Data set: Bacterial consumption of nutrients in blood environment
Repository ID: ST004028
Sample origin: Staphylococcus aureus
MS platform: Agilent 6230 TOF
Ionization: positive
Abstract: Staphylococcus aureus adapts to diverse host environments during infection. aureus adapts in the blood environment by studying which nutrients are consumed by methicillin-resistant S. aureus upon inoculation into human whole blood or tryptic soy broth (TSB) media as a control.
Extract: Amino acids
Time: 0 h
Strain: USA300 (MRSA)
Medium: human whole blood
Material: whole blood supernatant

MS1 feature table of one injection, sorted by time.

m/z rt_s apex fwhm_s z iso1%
536.416 59 4.1e4 10 - -
459.349 59 3.6e4 5 - -
549.444 59 3.5e4 7 - -
113.132 59 3.4e4 11 - -
485.378 59 3.2e4 9 - -
482.394 59 3.1e4 11 - -
71.085 59 2.9e4 11 - -
466.364 59 2.9e4 10 - -
261.206 59 2.8e4 9 - -
528.418 59 2.8e4 9 - -
518.383 59 2.5e4 6 - -
511.398 59 2.5e4 7 - -
601.477 59 2.4e4 14 - -
484.394 59 2.3e4 9 - -
556.448 59 2.2e4 9 - -
554.445 59 2.2e4 7 - -
607.459 59 2.1e4 7 - -
552.447 59 2.1e4 9 - -
510.405 59 2.0e4 8 - -
474.347 59 2.0e4 6 - -
584.476 59 1.9e4 12 - -
405.370 59 1.8e4 8 - -
502.392 59 1.7e4 7 - -
602.477 59 1.7e4 10 - -
572.478 59 1.6e4 6 - -
637.485 59 1.6e4 8 - -
65.021 59 1.6e4 9 - -
504.407 59 1.5e4 7 - -
603.473 59 1.5e4 11 - -
530.416 59 1.5e4 7 - -
628.510 59 1.4e4 7 - -
164.092 59 1.4e4 4 - -
669.352 59 1.1e4 5 - -
544.420 59 1.0e4 6 - -
389.274 60 4.8e4 9 1 30
426.186 60 4.6e4 9 - -
380.204 60 4.3e4 11 - -
461.345 60 4.3e4 9 - -
531.387 60 4.0e4 11 1 43
463.352 60 4.0e4 11 - -
335.228 60 3.9e4 11 - -
551.454 60 3.9e4 9 - -
509.394 60 3.9e4 9 - -
481.365 60 3.3e4 8 - -
311.109 60 3.3e4 8 - -
385.159 60 3.1e4 9 - -
292.078 60 3.1e4 8 - -
457.338 60 3.0e4 9 - -
529.403 60 2.8e4 9 - -
504.338 60 2.5e4 8 - -
427.248 60 2.3e4 5 - -
403.258 60 2.3e4 7 - -
513.396 60 1.9e4 6 - -
550.435 60 1.7e4 8 - -
645.466 60 1.7e4 7 - -
433.339 60 1.6e4 6 - -
480.372 60 1.6e4 6 - -
500.388 60 1.4e4 6 - -
649.464 60 1.3e4 6 - -
295.238 61 3.4e4 7 - -
259.198 61 3.1e4 12 - -
441.378 61 3.1e4 7 - -
631.456 61 2.8e4 8 - -
587.442 61 2.1e4 6 - -
305.248 61 2.0e4 6 - -
637.320 61 1.9e4 8 - -
341.288 61 1.6e4 5 - -
298.261 61 1.4e4 4 - -
450.362 62 4.7e4 7 - -
508.407 62 3.0e4 4 - -
475.361 62 2.9e4 9 - -
501.382 62 2.8e4 8 - -
515.396 62 2.8e4 7 - -
223.176 62 2.1e4 6 - -
863.562 62 2.0e4 4 - -
258.212 62 1.9e4 11 - -
277.217 62 1.9e4 4 - -
605.455 62 1.9e4 8 - -
629.453 62 1.5e4 4 - -
322.275 62 1.4e4 8 - -
476.351 62 1.3e4 6 - -
647.467 62 1.2e4 7 - -
700.509 63 4.8e4 8 1 55
994.739 63 3.2e4 7 1 59
657.528 63 3.1e4 6 1 59
571.480 63 2.8e4 4 - -
225.187 63 2.5e4 8 - -
992.726 63 2.4e4 5 - -
642.430 63 2.3e4 6 - -
555.423 63 2.0e4 8 - -
938.679 63 2.0e4 4 - -
251.208 63 1.9e4 7 - -
782.536 63 1.7e4 5 - -
284.292 63 1.6e4 7 - -
960.523 63 1.6e4 5 - -
405.208 64 4.6e4 9 - -
456.310 64 3.8e4 11 - -
644.453 64 2.8e4 7 - -
82.034 64 1.5e4 8 - -
354.336 64 1.5e4 8 - -
546.376 64 1.4e4 5 - -
381.220 64 1.4e4 6 - -
306.253 64 1.3e4 7 - -
257.212 64 1.3e4 11 - -
788.520 65 2.6e4 8 - -
599.293 65 2.1e4 9 - -
304.236 65 1.2e4 4 - -
336.234 65 1.2e4 5 - -
281.170 66 3.2e4 10 - -
379.262 66 2.7e4 8 - -
291.213 66 2.6e4 7 - -
333.297 66 1.8e4 10 - -
292.202 66 1.4e4 6 - -
264.095 67 4.9e4 3 - -
463.240 67 4.5e4 6 - -
217.184 67 4.5e4 13 - -
477.380 67 3.4e4 12 - -
325.222 67 2.2e4 8 - -
310.312 67 2.0e4 8 - -
728.481 68 4.1e4 6 - -
238.114 68 3.8e4 6 - -
416.225 68 3.3e4 4 - -
531.228 68 3.1e4 5 - -
526.270 68 3.1e4 8 - -
328.295 68 3.0e4 5 - -
496.310 68 2.7e4 9 - -
111.116 68 2.6e4 4 - -
230.180 68 2.6e4 9 - -
149.122 68 2.0e4 4 - -
144.121 68 2.0e4 9 - -
213.151 68 1.8e4 4 - -
204.126 69 3.7e4 6 - -
351.222 69 3.3e4 9 - -
244.194 69 3.0e4 5 - -
435.250 69 2.7e4 7 - -
127.111 69 2.7e4 20 - -
341.349 69 1.4e4 7 - -
141.091 69 1.3e4 8 - -
375.293 69 1.2e4 4 - -
174.116 70 3.7e4 11 - -
355.281 70 3.4e4 20 - -
507.229 70 3.1e4 10 - -
266.235 70 2.7e4 8 - -
1168.521 70 2.2e4 4 1 88
434.323 70 1.7e4 8 - -
310.205 70 1.5e4 6 - -
655.250 71 4.8e4 6 - -
615.317 71 4.0e4 7 1 53
362.254 71 3.9e4 7 - -
452.194 71 3.6e4 8 - -
349.264 71 3.5e4 7 - -
511.269 71 3.5e4 8 - -
482.406 71 3.1e4 9 - -
823.223 71 2.8e4 11 1 47
209.097 71 2.4e4 7 - -
411.194 71 2.3e4 9 - -
293.162 71 2.0e4 5 - -
468.389 71 1.9e4 7 - -
793.351 71 1.8e4 6 - -
488.356 71 1.7e4 7 - -
881.343 71 1.4e4 5 - -
744.343 71 1.3e4 17 - -
486.263 71 1.3e4 12 - -
879.291 71 1.3e4 13 - -
617.333 72 4.6e4 7 1 43
166.092 72 3.1e4 9 - -
448.292 72 2.8e4 7 - -
312.231 72 2.7e4 8 - -
614.487 72 2.6e4 12 - -
641.242 72 2.3e4 5 - -
493.319 72 1.8e4 4 - -
99.003 72 1.8e4 15 - -
598.275 72 1.4e4 32 - -
794.342 72 1.2e4 10 - -
108.082 73 3.1e4 33 - -
197.118 73 3.0e4 13 - -
189.206 73 2.9e4 9 - -
458.383 73 1.9e4 23 - -
108.042 73 1.7e4 12 - -
673.309 73 1.7e4 4 - -
528.388 73 1.5e4 6 - -
98.536 73 1.5e4 6 - -
360.983 73 1.4e4 8 - -
478.308 74 3.3e4 8 - -
87.090 74 2.9e4 16 - -
201.047 74 2.4e4 7 - -
280.151 74 2.2e4 28 - -
78.024 74 2.0e4 7 - -
127.557 74 1.9e4 6 - -
139.563 74 1.8e4 6 - -
583.264 74 1.6e4 6 - -
664.332 75 4.7e4 9 - -
387.126 75 3.7e4 5 - -
144.984 75 3.4e4 11 - -
181.106 75 3.1e4 10 - -
345.223 75 3.0e4 10 - -
263.106 75 1.8e4 10 - -
146.981 75 1.5e4 9 - -
110.059 75 1.4e4 7 - -
227.165 75 1.4e4 6 - -
